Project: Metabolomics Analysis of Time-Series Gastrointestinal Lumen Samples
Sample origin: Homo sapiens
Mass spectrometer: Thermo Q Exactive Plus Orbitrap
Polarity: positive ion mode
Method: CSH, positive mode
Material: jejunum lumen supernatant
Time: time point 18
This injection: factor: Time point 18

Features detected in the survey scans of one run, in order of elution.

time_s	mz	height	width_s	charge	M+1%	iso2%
245	197.1682	9.2e4	8	-	-	-
246	475.4641	2.7e5	3	1	43	-
246	489.4797	2.1e5	3	1	46	-
246	433.4166	2.1e5	3	1	39	-
246	218.9206	1.9e5	65	-	-	-
246	366.3744	3.3e5	28	-	-	-
246	225.2101	1.9e5	33	-	-	-
246	346.8822	1.5e5	19	-	-	-
246	481.3782	1.4e5	2	-	-	-
246	214.9577	1.3e5	5	-	-	-
246	124.0874	1.1e5	9	-	-	-
246	449.1555	1.1e5	3	-	-	-
246	304.2622	1.1e5	2	-	-	-
247	198.1775	3.0e5	7	1	25	-
248	214.0361	4.5e5	5	-	-	-
248	214.1095	3.1e5	5	-	-	-
248	352.8989	2.6e5	48	-	-	-
248	214.0678	2.2e5	5	-	-	-
248	196.1809	2.0e5	19	-	-	-
248	530.8625	1.1e5	5	-	-	-
249	214.0643	1.2e5	4	-	-	-
249	604.4514	2.3e5	2	1	35	-
249	562.4043	1.9e5	3	-	-	-
250	618.4668	2.0e5	3	1	45	-
250	517.3459	2.0e5	3	-	-	-
250	198.1966	1.3e5	3	-	-	-
250	158.1910	1.1e5	6	-	-	-
250	131.1629	5.9e5	63	-	-	-
251	187.0624	3.2e5	115	-	-	-
251	712.5538	3.0e5	3	1	55	-
251	729.5798	1.6e5	2	-	-	-
251	237.0769	1.2e5	3	-	-	-
251	196.2195	1.1e5	4	-	-	-
251	734.5354	1.1e5	2	-	-	-
251	135.1021	5.5e5	6	-	-	-
251	430.9153	4.7e5	33	-	-	-
251	142.0043	3.6e5	27	-	-	-
251	318.2417	2.1e5	33	-	-	-
251	778.5403	1.1e5	2	-	-	-
251	214.1240	9.8e4	1	-	-	-
252	164.1369	1.0e5	5	-	-	-
252	164.9307	9.8e4	6	-	-	-
252	218.0852	1.0e5	14	-	-	-
253	214.0305	5.1e5	4	-	-	-
253	214.1448	4.8e5	3	-	-	-
253	198.1967	1.4e5	9	-	-	-
253	140.0687	1.2e5	8	-	-	-
253	215.1058	1.1e5	9	-	-	-
253	398.8991	1.3e5	16	2	33	-
254	140.9977	1.2e5	22	-	-	-
254	294.2442	1.1e5	2	-	-	-
254	213.2329	9.9e4	2	-	-	-
254	200.9530	9.9e4	9	-	-	-
254	776.2350	9.7e4	5	-	-	-
254	252.0467	1.9e5	28	-	-	-
255	214.0370	3.4e5	6	-	-	-
255	472.9039	2.3e5	33	-	-	-
255	598.8503	1.4e5	7	-	-	-
255	626.3512	1.3e5	5	-	-	-
255	304.2622	9.1e4	3	-	-	-
255	198.1786	2.2e5	3	-	-	-
255	556.8624	9.6e4	5	-	-	-
255	214.0306	5.4e5	6	-	-	-
255	196.1598	1.6e5	32	-	-	-
256	214.1061	4.8e5	40	-	-	-
256	214.0645	1.7e5	4	-	-	-
256	258.1508	1.2e5	7	-	-	-
256	173.0792	1.2e5	17	-	-	-
256	211.1944	1.0e5	2	-	-	-
257	804.5518	2.7e5	8	1	33	39
257	278.8943	2.2e5	33	-	-	-
257	336.2523	2.1e5	3	-	-	-
257	488.8743	2.0e5	32	-	-	-
257	534.8744	1.9e5	5	-	-	-
257	217.1057	1.6e5	14	-	-	-
257	608.8790	1.4e5	5	-	-	-
257	456.8579	9.1e4	8	-	-	-
259	196.1808	1.9e5	3	-	-	-
259	692.4564	1.4e5	1	-	-	-
259	869.6518	5.4e5	6	1	54	20
259	754.5408	3.1e5	4	1	36	-
259	778.5411	1.8e5	3	1	61	-
259	200.1927	1.7e5	49	-	-	-
259	480.3960	1.7e5	4	-	-	-
259	422.3282	1.4e5	10	-	-	-
259	166.0981	1.1e5	4	-	-	-
259	304.8956	9.6e4	2	-	-	-
260	178.1346	1.0e5	4	-	-	-
260	359.3282	9.9e4	3	-	-	-
260	143.1546	9.4e4	3	-	-	-
260	198.1775	3.1e5	8	-	-	-
260	677.3181	1.7e5	3	-	-	-
260	609.3313	1.6e5	3	-	-	-
260	494.4130	1.5e5	10	-	-	-
260	158.0353	1.4e5	67	-	-	-
260	220.0518	1.2e5	16	-	-	-
260	605.3197	1.2e5	4	-	-	-
260	564.3510	1.1e5	2	-	-	-
260	198.1346	9.6e4	14	-	-	-
261	537.3316	4.9e5	4	1	32	26
261	530.4796	4.7e5	3	1	45	-
261	615.3478	4.3e5	4	1	34	-
261	214.0713	2.9e5	25	-	-	-
261	350.2552	2.3e5	4	-	-	-
261	751.3233	2.1e5	4	1	24	-
261	710.4940	1.9e5	2	-	-	-
261	683.3359	1.4e5	3	-	-	-
261	297.2632	1.4e5	3	-	-	-
261	416.3750	1.3e5	10	-	-	-
261	130.1617	1.2e5	10	-	-	-
261	516.4643	1.2e5	3	-	-	-
261	138.0919	1.1e5	3	-	-	-
261	741.2941	1.0e5	4	-	-	-
261	541.3435	1.5e5	2	-	-	-
261	748.5578	1.4e5	2	1	28	-
261	214.0644	1.4e5	6	-	-	-
261	178.1234	1.1e5	3	-	-	-
261	214.1132	1.9e5	2	-	-	-
261	472.4742	1.3e5	2	-	-	-
261	806.5588	1.2e5	2	-	-	-
261	781.5600	1.2e5	2	-	-	-
261	196.1202	1.0e5	8	-	-	-
262	197.1682	1.2e5	24	-	-	-
263	228.2335	1.0e5	5	-	-	-
263	304.1768	1.0e5	3	-	-	-
263	135.1021	6.0e5	11	-	-	-
264	362.9276	4.9e5	40	-	-	-
264	472.4379	4.4e5	3	1	32	-
264	427.3800	3.6e5	3	-	-	-
264	444.4065	3.1e5	3	-	-	-
264	448.3519	2.1e5	14	-	-	-
264	469.3668	1.2e5	2	-	-	-
264	183.1945	9.4e4	7	-	-	-
264	284.9113	9.1e4	11	-	-	-
264	449.3616	4.7e5	2	1	40	-
264	804.5550	3.9e5	5	1	42	-
264	704.5252	3.4e5	3	1	37	-
264	390.3381	3.4e5	3	1	43	-
264	435.3963	2.6e5	3	-	-	-
264	415.2740	2.2e5	31	-	-	-
264	608.8790	1.8e5	18	-	-	-
264	548.4693	1.8e5	10	1	44	-
264	514.4853	1.6e5	3	-	-	-
264	346.8822	1.6e5	8	-	-	-
264	173.0792	1.5e5	2	-	-	-
264	442.3558	1.4e5	3	-	-	-
264	210.0592	1.2e5	3	-	-	-
265	128.9540	9.1e4	5	-	-	-
265	214.1467	6.0e5	3	-	-	-
265	420.8866	2.6e5	39	-	-	-
265	470.3341	1.6e5	10	-	-	-
265	239.2256	1.3e5	12	-	-	-
265	214.1279	1.2e5	4	-	-	-
266	294.9401	2.1e5	31	-	-	-
266	213.2289	1.7e5	5	-	-	-
266	198.9576	9.7e4	6	-	-	-
266	772.5518	2.5e5	5	1	44	-
266	352.8990	2.8e5	39	-	-	-
266	530.8623	1.1e5	4	-	-	-
266	196.2218	9.9e4	7	-	-	-
267	731.5964	2.9e5	4	1	62	-
267	447.3485	5.6e5	18	-	-	-
267	469.3307	4.9e5	10	-	-	-
267	754.5411	2.7e5	5	1	53	-
267	441.3359	1.9e5	2	-	-	-
267	457.3097	1.7e5	3	-	-	-
267	485.3046	1.2e5	4	-	-	-
267	122.0969	1.1e5	8	-	-	-
268	159.0272	1.4e5	56	-	-	-
268	356.9107	3.1e5	39	-	-	-
268	472.9038	2.8e5	31	-	-	-
268	534.4538	2.1e5	13	-	-	-
268	488.8741	1.9e5	14	-	-	-
268	598.8504	1.2e5	8	-	-	-
268	456.8581	9.6e4	6	-	-	-
268	602.8618	9.2e4	6	-	-	-
269	422.8834	1.1e5	9	-	-	-
269	173.0791	1.1e5	11	-	-	-
270	216.9235	4.4e5	39	-	-	-
270	424.8982	1.8e5	31	-	-	-
270	252.0468	1.8e5	9	-	-	-
270	217.1057	1.5e5	28	-	-	-
270	462.1482	2.7e5	4	1	41	29
270	540.8915	2.5e5	30	-	-	-
271	214.9574	1.6e5	16	-	-	-
271	214.1130	1.4e5	5	-	-	-
271	214.0306	5.5e5	7	-	-	-
271	144.1752	1.3e5	39	-	-	-
271	294.2440	9.8e4	4	-	-	-
271	214.0589	1.4e5	4	-	-	-
271	140.9979	1.1e5	19	-	-	-
272	315.2113	1.3e5	14	-	-	-
272	318.2418	1.9e5	31	-	-	-
272	688.5534	1.8e5	3	1	49	-
272	291.2441	1.1e5	6	-	-	-
272	354.8959	1.1e5	7	-	-	-
273	225.2101	2.2e5	38	-	-	-
273	196.1809	2.0e5	29	-	-	-
273	278.8943	2.0e5	31	-	-	-
273	534.8743	1.6e5	15	-	-	-
273	211.1943	1.1e5	7	-	-	-
273	847.6058	9.3e4	3	-	-	-
273	570.5495	1.2e5	3	-	-	-
273	140.0687	1.1e5	12	-	-	-
274	164.1369	1.0e5	5	-	-	-
275	214.1485	6.5e5	10	1	12	-
275	714.5695	5.8e5	3	1	62	9
275	736.5515	1.9e5	3	-	-	-
275	215.1058	1.3e5	22	-	-	-
275	758.5310	1.1e5	2	-	-	-
276	553.3919	5.1e5	4	1	37	-
276	531.4098	4.6e5	3	1	41	-
276	692.5250	2.4e5	4	-	-	-
276	576.4680	2.0e5	4	1	24	-
276	731.5960	1.9e5	3	1	71	-
276	398.8991	1.6e5	15	-	-	-
276	792.5567	1.6e5	3	1	54	-
276	632.5304	1.3e5	2	-	-	-
276	430.2450	2.0e5	29	-	-	-
276	618.5145	1.8e5	4	-	-	-
276	239.1495	1.0e5	5	-	-	-
277	214.0350	5.9e5	4	-	-	-
277	214.1095	3.0e5	22	-	-	-
277	214.0679	2.2e5	22	-	-	-
277	214.1163	2.0e5	14	-	-	-
277	198.1967	1.5e5	15	-	-	-
277	693.5282	9.5e4	4	-	-	-
277	142.0043	3.5e5	27	-	-	-
277	778.5386	1.6e5	5	1	64	-
278	524.8454	1.2e5	5	-	-	-
278	196.1191	1.0e5	2	-	-	-
278	180.1601	1.5e5	23	-	-	-
279	803.5449	4.1e5	7	-	-	-
279	802.5391	4.1e5	4	-	-	-
279	214.0712	2.4e5	6	-	-	-
279	870.5269	2.0e5	3	1	47	-
279	783.5642	1.6e5	3	-	-	-
279	214.0646	1.1e5	4	-	-	-
279	828.5546	9.9e4	4	1	33	-
280	214.0316	5.8e5	5	-	-	-
281	214.0609	1.4e5	4	-	-	-
281	198.1962	1.3e5	3	-	-	-
281	410.8579	9.9e4	4	-	-	-
282	214.0353	5.6e5	4	-	-	-
282	414.8699	1.3e5	4	-	-	-
282	718.5403	1.0e5	5	1	36	-
282	739.5752	9.9e4	4	-	-	-
282	196.2222	9.2e4	4	-	-	-
282	214.1491	6.5e5	3	-	-	-
282	336.2522	1.5e5	13	-	-	-
282	385.3480	1.4e5	3	-	-	-
283	717.5934	6.4e5	4	1	42	8
283	755.5587	1.5e5	7	-	-	-
283	196.1598	1.5e5	32	-	-	-
283	498.9030	9.6e4	5	-	-	-
283	676.8664	9.4e4	4	-	-	-
283	258.1508	1.4e5	9	-	-	-
283	125.9866	1.0e5	3	-	-	-
284	768.5571	2.7e5	5	1	61	-
284	983.7205	2.1e5	5	1	65	-
284	978.7645	1.4e5	5	1	71	-
284	614.4110	9.8e4	4	-	-	-
285	513.5092	2.7e5	11	-	-	-
285	158.0198	1.0e5	4	-	-	-
285	466.8870	1.8e5	12	-	-	-
286	139.1235	6.4e5	43	-	-	-
286	214.1164	1.5e5	8	-	-	-
286	805.5565	1.2e5	5	-	-	-
286	152.9477	1.0e5	4	-	-	-
286	214.0321	6.4e5	11	1	11	-
286	196.1197	1.1e5	11	-	-	-
287	788.6309	4.9e5	4	1	45	9
287	246.2440	9.4e4	4	-	-	-
287	239.2258	1.7e5	2	-	-	-
287	211.1944	1.2e5	3	-	-	-
287	810.6141	1.1e5	4	1	32	-
288	218.9206	1.9e5	17	-	-	-
288	130.1617	1.4e5	30	-	-	-
288	196.2193	1.1e5	4	-	-	-
288	302.1418	9.8e4	8	-	-	-
288	243.9425	9.6e4	3	-	-	-
288	462.8752	9.3e4	4	-	-	-
289	846.5271	3.4e5	4	1	41	-
289	703.5774	3.0e5	4	1	43	-
289	914.5150	9.3e4	2	-	-	-
290	334.2366	9.8e4	3	-	-	-
291	294.2440	1.1e5	12	-	-	-
291	214.0353	6.1e5	2	-	-	-
292	213.2278	1.3e5	6	-	-	-
292	260.1523	9.4e4	3	-	-	-
292	436.3288	1.9e5	34	-	-	-
292	301.1956	1.9e5	29	-	-	-
292	214.1130	1.5e5	16	-	-	-
292	215.1058	1.2e5	7	-	-	-
292	884.6100	1.1e5	4	-	-	-
293	135.1021	5.8e5	36	-	-	-
293	804.5529	3.0e5	15	1	60	-
293	964.5307	1.6e5	3	1	70	-
293	844.5288	1.4e5	2	-	-	-
293	217.0982	9.6e4	4	-	-	-
293	829.0572	9.4e4	2	-	-	-
293	886.5135	1.9e5	3	1	27	53
294	896.5433	5.7e5	4	1	51	26
294	862.6288	1.7e5	6	1	57	58
294	450.3597	1.4e5	6	-	-	-
294	291.2442	1.2e5	6	-	-	-
294	158.0198	1.1e5	10	-	-	-
294	142.1596	1.1e5	6	-	-	-
294	214.1467	6.3e5	3	-	-	-
294	201.6395	3.0e5	4	-	-	-
294	201.6455	1.8e5	4	-	-	-
294	201.8904	1.5e5	4	-	-	-
294	770.5730	4.5e5	5	1	46	11
294	698.5588	2.0e5	2	1	54	-
294	184.0742	1.2e5	3	-	-	-
295	142.0043	3.6e5	7	-	-	-
295	304.1779	1.6e5	5	-	-	-
295	298.2752	1.4e5	4	-	-	-
295	718.5409	1.2e5	3	-	-	-
295	160.0317	1.0e5	4	-	-	-
295	199.1837	9.5e4	3	-	-	-
295	214.0351	6.3e5	6	-	-	-
295	716.5699	5.2e5	4	1	43	-
295	236.1685	3.7e5	6	-	-	-
295	904.5949	3.6e5	3	1	69	-
295	627.5375	3.3e5	3	1	38	-
295	738.5523	3.2e5	4	1	48	-
295	880.5942	2.7e5	4	1	61	-
295	241.1745	2.4e5	12	-	-	-
295	810.5899	2.3e5	4	-	-	-
295	341.3177	2.2e5	17	-	-	-
295	796.5107	2.0e5	4	1	60	-
295	776.5834	1.8e5	3	-	-	-
295	755.5586	1.7e5	3	-	-	-
295	887.5672	1.6e5	3	-	-	-
295	909.5506	1.6e5	3	-	-	-
295	176.6321	1.5e5	3	-	-	-
295	359.3284	1.3e5	9	-	-	-
295	297.2630	1.3e5	8	-	-	-
295	176.6367	9.3e4	4	-	-	-
296	603.5372	3.1e5	3	1	42	-
296	449.3391	2.3e5	32	-	-	-
296	140.0688	1.9e5	3	-	-	-
296	863.5681	1.4e5	2	-	-	-
296	885.5496	1.4e5	3	-	-	-
296	422.3279	1.4e5	2	-	-	-
296	198.9575	1.0e5	1	-	-	-
296	395.3686	9.9e4	1	-	-	-
296	854.5749	9.2e4	5	1	51	-
296	794.5726	2.1e5	3	1	50	-
296	281.2682	9.5e4	4	-	-	-
297	343.3332	2.7e5	18	-	-	-
297	498.9030	9.4e4	4	-	-	-
297	214.1454	6.0e5	2	-	-	-
297	480.3973	2.1e5	8	-	-	-
297	354.8960	9.3e4	3	-	-	-
297	397.3802	9.2e4	7	-	-	-
297	234.1160	9.1e4	2	-	-	-
298	196.1616	1.5e5	36	-	-	-
298	534.8747	1.3e5	4	-	-	-
298	187.1269	1.0e5	12	-	-	-
298	141.1391	1.0e5	3	-	-	-
298	346.8822	1.4e5	4	-	-	-
298	140.9980	1.1e5	13	-	-	-
299	318.2418	1.5e5	6	-	-	-
299	315.2113	1.4e5	11	-	-	-
299	138.1282	1.1e5	4	-	-	-
299	198.1775	2.7e5	11	-	-	-
299	415.2743	1.6e5	5	-	-	-
299	258.1507	1.1e5	3	-	-	-
299	383.3649	1.1e5	9	-	-	-
299	209.2018	9.2e4	11	-	-	-
300	142.0043	3.4e5	8	-	-	-
300	603.4079	2.7e5	3	1	40	-
300	196.1809	1.6e5	4	-	-	-
300	198.1971	1.4e5	3	-	-	-
300	416.3749	1.1e5	12	-	-	-
300	196.2202	1.0e5	12	-	-	-
300	211.1943	9.4e4	10	-	-	-
300	450.3425	9.7e4	2	-	-	-
300	429.2416	4.5e5	8	-	-	-
300	214.0673	2.3e5	10	-	-	-
300	214.1196	1.3e5	4	-	-	-
301	214.0314	6.3e5	5	1	8	-
301	214.1447	4.6e5	3	-	-	-
301	822.5273	3.8e5	6	1	43	-
301	214.1094	3.1e5	18	-	-	-
301	535.4376	2.0e5	3	-	-	-
301	1215.7750	1.6e5	3	1	76	-
301	598.4525	1.5e5	3	-	-	-
301	626.4837	1.2e5	4	-	-	-
301	934.5108	1.1e5	3	-	-	-
301	890.5154	9.3e4	2	-	-	-
301	196.1185	9.3e4	5	-	-	-
301	779.5468	2.1e5	2	2	58	-
301	196.1598	1.7e5	2	-	-	-
302	889.5315	1.5e5	3	-	-	-
302	940.5305	3.6e5	4	1	60	-
302	195.6453	3.5e5	4	-	-	-
302	826.6100	1.7e5	2	-	-	-
